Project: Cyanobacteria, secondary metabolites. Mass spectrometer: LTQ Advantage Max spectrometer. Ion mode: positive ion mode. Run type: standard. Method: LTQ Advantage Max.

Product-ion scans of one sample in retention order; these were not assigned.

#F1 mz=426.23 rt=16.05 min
-----
- 235.1091;3
- 368.3235;3
- 368.9623;100
- 369.8668;7
- 373.9617;2
- 383.0847;5
- 384.0231;3
- 411.8408;18
-----

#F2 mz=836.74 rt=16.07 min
-----
- 370.2273;36
- 371.2286;35
- 459.3508;14
- 460.3179;21
- 483.3606;63
- 484.3339;100
- 485.3538;38
- 494.3763;15
- 517.4313;10
- 545.3550;10
- 607.4240;16
- 608.4147;37
- 609.3937;22
- 721.4534;32
- 722.4750;19
- 749.5134;19
- 750.4518;12
- 818.4854;10
-----

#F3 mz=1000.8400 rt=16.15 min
-----
- 472.3495;8
- 542.5153;38
- 543.3651;12
- 690.4873;18
- 691.3511;10
- 715.4636;10
- 807.5464;12
- 855.3862;9
- 871.5712;15
- 883.4081;12
- 887.0903;9
- 901.1595;19
- 932.7264;13
- 962.8307;10
- 968.5555;100
- 969.6832;20
- 982.5889;13
- 984.5569;9
-----

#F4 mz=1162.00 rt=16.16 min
-----
- 1024.7015;11
- 1025.4987;100
- 1026.4403;74
- 1047.3323;4
- 1048.3162;2
-----

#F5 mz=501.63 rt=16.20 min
-----
- 389.1310;11
- 391.1736;11
- 427.1678;23
- 428.9110;15
- 432.2507;15
- 437.2281;16
- 444.7322;12
- 463.3168;47
- 465.2315;100
- 466.2720;36
- 469.0181;24
- 470.0004;16
- 473.1585;25
- 480.5201;11
- 483.4016;72
- 484.2584;63
- 484.9712;13
- 485.8000;10
-----

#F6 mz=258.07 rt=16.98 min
-----
- 79.0631;2
- 86.0254;3
- 88.0033;100
- 89.0259;88
- 89.8932;8
- 98.0525;3
- 102.0446;32
- 103.0977;19
- 173.0803;2
- 178.9350;4
- 180.2191;10
- 234.9096;12
- 237.1519;10
- 240.1602;33
- 241.0277;4
- 248.9285;3
-----

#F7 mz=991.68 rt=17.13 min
-----
- 654.4490;32
- 749.4850;25
- 838.5261;54
- 839.6075;26
- 848.4261;20
- 859.7052;23
- 860.5864;56
- 861.6022;27
- 864.4301;45
- 890.5398;34
- 892.4218;20
- 905.4921;100
- 906.5773;51
- 921.5388;26
- 963.6108;96
- 964.6223;50
- 973.5911;67
- 974.5472;27
-----

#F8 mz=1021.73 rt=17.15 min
-----
- 684.4233;27
- 741.4985;24
- 868.5861;58
- 869.6654;28
- 878.5258;21
- 889.6068;25
- 890.5616;55
- 891.5002;27
- 894.5154;40
- 920.4774;41
- 921.7622;24
- 935.5209;100
- 936.5554;55
- 951.6848;29
- 993.5243;93
- 994.5883;51
- 1003.5507;75
- 1004.5702;37
-----

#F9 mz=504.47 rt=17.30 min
-----
- 166.1158;6
- 383.2976;21
- 383.9926;9
- 390.1381;11
- 390.8143;6
- 396.3021;10
- 425.0298;13
- 427.8066;7
- 428.4943;7
- 430.1603;10
- 432.9846;9
- 434.0343;6
- 438.7782;89
- 439.5158;28
- 469.3711;9
- 490.4045;17
- 495.5389;100
- 496.4126;10
-----
